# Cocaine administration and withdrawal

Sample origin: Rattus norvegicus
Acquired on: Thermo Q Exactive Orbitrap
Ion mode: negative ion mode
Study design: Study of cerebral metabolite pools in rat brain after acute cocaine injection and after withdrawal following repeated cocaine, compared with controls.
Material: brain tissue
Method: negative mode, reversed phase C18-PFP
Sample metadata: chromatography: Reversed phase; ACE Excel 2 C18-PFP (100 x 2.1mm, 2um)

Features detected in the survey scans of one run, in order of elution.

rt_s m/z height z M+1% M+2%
345 627.3 3.0e4 - - -
345 997.3 2.2e4 1 34 -
345 496.5 2.1e4 1 44 -
345 550.6 1.8e4 - - -
345 732.5 1.6e4 - - -
345 607.0 1.5e4 - - -
345 821.1 1.1e4 1 76 -
345 367.5 1.0e4 - - -
345 552.8 7.9e3 - - -
345 681.8 7.0e3 - - -
345 459.4 4.5e4 - - -
345 433.3 3.9e4 - - -
345 603.3 2.8e4 - - -
345 554.2 2.6e4 - - -
345 466.4 2.2e4 1 49 -
345 940.2 2.1e4 - - -
345 850.4 2.1e4 - - -
345 657.8 2.0e4 - - -
345 708.8 1.4e4 - - -
345 644.5 1.4e4 - - -
345 563.6 1.3e4 - - -
345 435.4 1.2e4 - - -
345 684.8 1.2e4 - - -
345 974.6 1.1e4 - - -
345 668.6 1.0e4 - - -
345 639.6 9.0e3 - - -
345 265.1 6.3e3 - - -
345 197.1 6.2e3 - - -
346 419.9 3.9e4 - - -
346 405.3 3.3e4 - - -
346 499.2 2.9e4 - - -
346 373.6 2.8e4 - - -
346 324.8 2.7e4 - - -
346 634.2 2.6e4 - - -
346 561.6 2.3e4 - - -
346 608.9 2.2e4 - - -
346 712.2 2.2e4 - - -
346 926.5 2.1e4 - - -
346 636.2 1.8e4 - - -
346 955.3 1.4e4 - - -
346 706.8 1.3e4 - - -
346 782.4 1.3e4 - - -
346 777.2 1.3e4 - - -
346 745.7 1.2e4 - - -
346 387.2 1.2e4 - - -
346 846.0 1.2e4 - - -
346 894.7 1.2e4 - - -
346 801.9 1.1e4 - - -
346 862.6 1.1e4 - - -
346 764.6 1.0e4 - - -
346 763.3 8.4e3 - - -
346 522.4 8.2e3 - - -
346 885.6 8.2e3 - - -
346 753.1 8.0e3 - - -
346 816.2 7.8e3 - - -
346 547.1 7.8e3 - - -
346 672.7 7.6e3 - - -
346 739.6 7.0e3 - - -
346 321.2 6.5e3 - - -
346 287.2 6.2e3 - - -
346 601.8 4.1e4 - - -
346 356.8 3.4e4 - - -
346 685.6 3.1e4 - - -
346 871.4 3.1e4 - - -
346 492.4 2.6e4 - - -
346 499.4 2.6e4 - - -
346 686.6 2.3e4 - - -
346 460.4 2.3e4 - - -
346 271.3 2.0e4 - - -
346 630.6 1.8e4 - - -
346 473.4 1.7e4 - - -
346 501.5 1.7e4 - - -
346 373.4 1.7e4 - - -
346 431.4 1.6e4 - - -
346 493.5 1.6e4 1 47 -
346 726.6 1.6e4 1 66 -
346 189.2 1.6e4 - - -
346 808.4 1.5e4 - - -
346 453.2 1.4e4 - - -
346 615.9 1.2e4 - - -
346 721.4 1.1e4 - - -
346 700.3 1.1e4 - - -
346 806.3 1.0e4 - - -
346 491.4 9.9e3 - - -
346 893.4 9.5e3 - - -
346 728.2 9.2e3 - - -
346 455.3 8.8e3 - - -
346 551.6 7.8e3 - - -
346 794.7 7.1e3 - - -
346 201.1 6.5e3 - - -
346 830.3 6.2e3 - - -
346 161.0 6.2e3 - - -
346 991.6 6.1e3 - - -
347 313.1 2.9e4 1 25 -
347 501.2 2.4e4 - - -
347 421.4 2.2e4 - - -
347 792.4 2.0e4 - - -
347 286.3 1.8e4 - - -
347 436.3 1.4e4 - - -
347 778.7 1.4e4 - - -
347 167.0 9.7e3 - - -
347 307.3 8.8e3 - - -
347 803.4 8.7e3 - - -
347 243.3 7.3e3 - - -
347 968.4 7.2e3 - - -
347 676.7 2.1e4 1 57 -
347 448.5 1.6e4 - - -
347 919.0 1.5e4 - - -
347 834.6 1.4e4 1 53 -
347 818.0 1.4e4 - - -
347 369.3 1.2e4 - - -
347 869.8 1.1e4 - - -
347 963.2 1.0e4 - - -
347 957.5 9.7e3 - - -
347 355.9 8.6e3 - - -
347 566.6 7.0e3 - - -
347 849.6 2.0e4 - - -
347 872.5 1.5e4 - - -
347 860.1 1.0e4 - - -
347 420.5 9.6e3 - - -
347 638.4 9.3e3 - - -
347 233.3 7.9e3 - - -
347 908.4 7.9e3 - - -
347 465.3 7.7e3 - - -
347 881.7 6.7e3 - - -
347 755.1 6.4e3 - - -
348 748.5 5.2e4 - - -
348 515.2 3.6e4 1 23 -
348 637.0 1.7e4 - - -
348 925.6 1.4e4 - - -
348 918.0 1.3e4 - - -
348 923.2 1.0e4 - - -
348 940.6 9.7e3 - - -
348 611.5 9.3e3 1 64 -
348 848.6 8.6e3 - - -
348 788.6 8.3e3 - - -
348 826.4 7.5e3 - - -
348 746.4 6.3e3 - - -
348 368.4 1.9e4 - - -
348 326.6 1.8e4 - - -
348 730.9 1.8e4 - - -
348 609.3 1.3e4 - - -
348 673.6 1.2e4 - - -
348 651.8 1.0e4 - - -
348 801.7 9.7e3 - - -
348 590.6 9.5e3 - - -
348 816.6 9.4e3 - - -
348 502.8 8.7e3 - - -
348 866.2 7.7e3 - - -
348 250.3 7.4e3 - - -
348 804.2 6.7e3 - - -
348 165.1 6.1e3 - - -
349 840.1 2.5e4 - - -
349 643.8 2.3e4 - - -
349 631.2 2.2e4 - - -
349 630.2 2.1e4 - - -
349 682.8 1.8e4 - - -
349 860.6 1.8e4 1 53 -
349 567.7 1.6e4 - - -
349 846.4 1.5e4 1 80 -
349 381.4 1.4e4 - - -
349 956.0 1.3e4 - - -
349 954.5 1.2e4 - - -
349 695.9 1.1e4 - - -
349 838.7 8.0e3 - - -
349 440.7 8.0e3 - - -
349 437.3 7.8e3 - - -
349 449.4 7.5e3 - - -
349 91.0 5.0e4 - - -
349 382.2 3.5e4 - - -
349 227.2 3.2e4 - - -
349 891.4 3.0e4 - - -
349 702.6 2.7e4 1 45 -
349 569.6 2.4e4 - - -
349 379.3 1.9e4 - - -
349 847.9 1.6e4 - - -
349 693.2 1.5e4 - - -
349 361.3 1.3e4 1 33 -
349 918.4 1.3e4 - - -
349 643.1 1.2e4 - - -
349 441.5 1.2e4 - - -
349 665.0 1.2e4 - - -
349 993.9 1.1e4 - - -
349 920.3 1.1e4 - - -
349 704.5 9.8e3 - - -
349 911.1 8.7e3 - - -
349 582.8 8.6e3 - - -
349 763.6 8.5e3 - - -
349 970.1 7.6e3 - - -
350 675.7 3.9e4 - - -
350 718.6 3.5e4 - - -
350 556.2 2.3e4 - - -
350 371.5 1.8e4 - - -
350 924.8 1.7e4 - - -
350 568.1 1.7e4 - - -
350 477.1 1.3e4 - - -
350 443.5 1.3e4 - - -
350 610.1 1.3e4 - - -
350 593.1 1.1e4 - - -
350 121.0 1.1e4 - - -
350 953.2 1.0e4 - - -
350 799.8 9.7e3 - - -
350 909.1 8.7e3 1 78 -
350 615.4 8.6e3 - - -
350 678.9 8.5e3 - - -
350 438.5 8.1e3 - - -
350 707.4 7.9e3 - - -
350 613.6 7.7e3 - - -
350 328.1 7.4e3 - - -
350 810.4 7.2e3 - - -
350 709.3 3.6e4 - - -
350 507.5 3.1e4 - - -
350 864.1 1.8e4 - - -
350 570.1 1.8e4 - - -
350 814.7 1.7e4 1 40 -
350 913.5 1.7e4 - - -
350 882.9 1.5e4 - - -
350 717.0 1.5e4 - - -
350 774.6 1.4e4 1 58 -
350 398.2 1.3e4 - - -
350 519.5 1.2e4 - - -
350 825.8 1.1e4 - - -
350 699.5 1.0e4 - - -
350 972.9 1.0e4 - - -
350 823.8 9.8e3 - - -
350 907.4 8.0e3 - - -
350 968.3 7.0e3 - - -
350 740.6 6.8e3 - - -
350 812.4 6.5e3 - - -
350 941.2 6.0e3 - - -
350 656.7 4.7e4 - - -
350 897.3 3.5e4 1 71 -
350 396.4 2.6e4 - - -
350 915.3 2.0e4 1 45 -
350 731.7 1.9e4 - - -
350 791.6 1.6e4 - - -
350 868.3 1.4e4 - - -
350 729.6 1.1e4 - - -
350 474.3 1.0e4 - - -
350 437.6 9.4e3 - - -
350 691.1 9.0e3 - - -
350 867.4 7.8e3 - - -
350 355.4 7.2e3 - - -
350 342.4 6.8e3 - - -
350 804.0 6.3e3 - - -
351 840.7 4.0e4 1 50 -
351 902.4 3.7e4 - - -
351 952.1 1.8e4 - - -
351 157.1 1.4e4 - - -
351 991.2 1.0e4 - - -
351 941.6 9.4e3 - - -
351 779.7 8.8e3 - - -
351 221.1 8.1e3 - - -
351 856.5 7.8e3 - - -
351 400.0 1.9e4 - - -
351 650.8 1.2e4 - - -
351 428.8 1.1e4 - - -
351 545.4 8.6e3 - - -
351 879.4 8.6e3 - - -
351 265.3 8.0e3 - - -
351 843.1 7.2e3 - - -
351 451.4 6.0e3 - - -
352 930.3 3.2e4 - - -
352 906.2 1.8e4 - - -
352 508.5 1.4e4 - - -
352 854.6 1.4e4 1 53 -
352 671.3 1.3e4 - - -
352 925.2 1.1e4 - - -
352 858.2 1.0e4 - - -
352 927.0 1.0e4 - - -
352 936.9 9.0e3 - - -
352 996.4 8.9e3 - - -
352 229.1 8.2e3 - - -
352 961.0 7.8e3 - - -
352 975.8 7.5e3 - - -
352 657.0 4.9e4 - - -
352 891.1 3.2e4 - - -
352 720.4 2.4e4 - - -
352 986.5 2.1e4 1 70 -
352 751.2 2.0e4 - - -
352 710.4 1.6e4 - - -
352 492.4 1.6e4 - - -
352 792.7 1.5e4 1 63 -
352 913.2 1.5e4 - - -
352 397.2 1.2e4 - - -
352 940.4 1.1e4 - - -
352 631.5 1.1e4 - - -
352 954.1 1.0e4 - - -
352 429.5 8.8e3 - - -
352 250.9 8.7e3 - - -
352 249.2 8.6e3 - - -
352 885.4 7.6e3 - - -
352 623.0 4.5e4 1 39 -
352 817.9 2.7e4 - - -
352 938.3 2.2e4 - - -
352 606.1 2.1e4 - - -
352 985.6 2.0e4 - - -
352 619.9 1.7e4 - - -
352 955.2 1.6e4 - - -
352 711.3 1.5e4 - - -
352 965.5 1.3e4 - - -
352 638.1 1.2e4 - - -
352 694.8 1.2e4 - - -
352 869.4 1.1e4 - - -
352 728.3 9.8e3 - - -
352 777.5 8.8e3 - - -
352 624.6 8.7e3 - - -
352 794.3 7.8e3 - - -
352 677.5 7.5e3 - - -
352 233.3 6.8e3 - - -
352 835.6 6.7e3 - - -
352 814.2 6.6e3 - - -
353 400.7 4.9e4 1 28 -
353 605.5 1.8e4 - - -
353 863.7 1.6e4 - - -
353 841.5 1.4e4 - - -
353 640.3 1.3e4 - - -
353 644.5 1.2e4 - - -
353 960.3 1.1e4 - - -
353 713.6 9.8e3 - - -
353 998.3 9.7e3 - - -
353 667.1 9.3e3 - - -
353 668.3 7.1e3 - - -
353 547.5 6.2e3 - - -
353 325.1 1.9e4 - - -
353 595.3 1.7e4 - - -
353 839.7 1.5e4 - - -
353 655.2 1.5e4 - - -
353 853.5 1.5e4 - - -
353 360.4 1.4e4 - - -
353 610.6 1.3e4 - - -
353 752.3 1.3e4 - - -
353 466.2 1.1e4 - - -
353 664.8 1.0e4 - - -
353 183.2 9.7e3 - - -
353 681.5 9.6e3 - - -
353 947.4 8.8e3 - - -
353 666.7 8.7e3 - - -
353 786.4 8.4e3 - - -
353 880.7 8.3e3 - - -
353 549.5 7.8e3 - - -
353 995.7 7.4e3 - - -
353 525.4 6.8e3 - - -
354 523.4 1.7e4 - - -
354 670.9 7.8e3 - - -
354 866.3 7.5e3 - - -
354 387.3 7.4e3 - - -
354 467.4 7.2e3 - - -
354 588.5 4.7e4 1 36 -
354 719.5 3.6e4 - - -
354 557.5 3.3e4 - - -
354 929.6 2.7e4 - - -
354 833.6 2.7e4 - - -
354 382.4 2.4e4 - - -
354 864.2 1.8e4 - - -
354 462.4 1.5e4 - - -
354 679.4 1.5e4 - - -
354 653.4 1.3e4 - - -
354 972.0 1.1e4 - - -
354 604.0 1.1e4 - - -
354 916.6 1.1e4 - - -
354 436.5 1.0e4 - - -
354 637.6 1.0e4 - - -
354 979.6 9.6e3 - - -
354 374.3 9.4e3 - - -
354 886.6 9.3e3 - - -
354 721.5 8.8e3 - - -
354 936.2 8.3e3 - - -
354 797.5 7.7e3 - - -
354 533.1 6.7e3 - - -
355 241.3 2.3e4 - - -
355 693.6 1.7e4 - - -
355 964.2 1.6e4 - - -
355 946.4 1.4e4 - - -
355 435.3 1.4e4 - - -
355 727.6 1.3e4 - - -
355 974.1 1.2e4 - - -
355 932.2 1.2e4 1 73 -
355 697.5 1.1e4 - - -
355 994.9 1.1e4 - - -
355 667.7 1.0e4 - - -
355 422.3 1.0e4 - - -
355 687.7 9.6e3 - - -
355 672.0 9.2e3 - - -
355 348.5 9.0e3 - - -
355 745.9 8.5e3 - - -
355 550.6 7.2e3 - - -
355 741.5 7.1e3 - - -
355 661.8 3.1e4 - - -
355 639.6 2.7e4 - - -
355 336.7 1.8e4 - - -
355 205.0 1.6e4 - - -
355 863.5 1.5e4 - - -
355 500.2 1.5e4 - - -
355 882.6 1.5e4 - - -
355 486.1 1.3e4 - - -
355 636.7 1.1e4 - - -
355 870.3 1.0e4 - - -
355 475.4 9.5e3 - - -
355 225.2 9.4e3 - - -
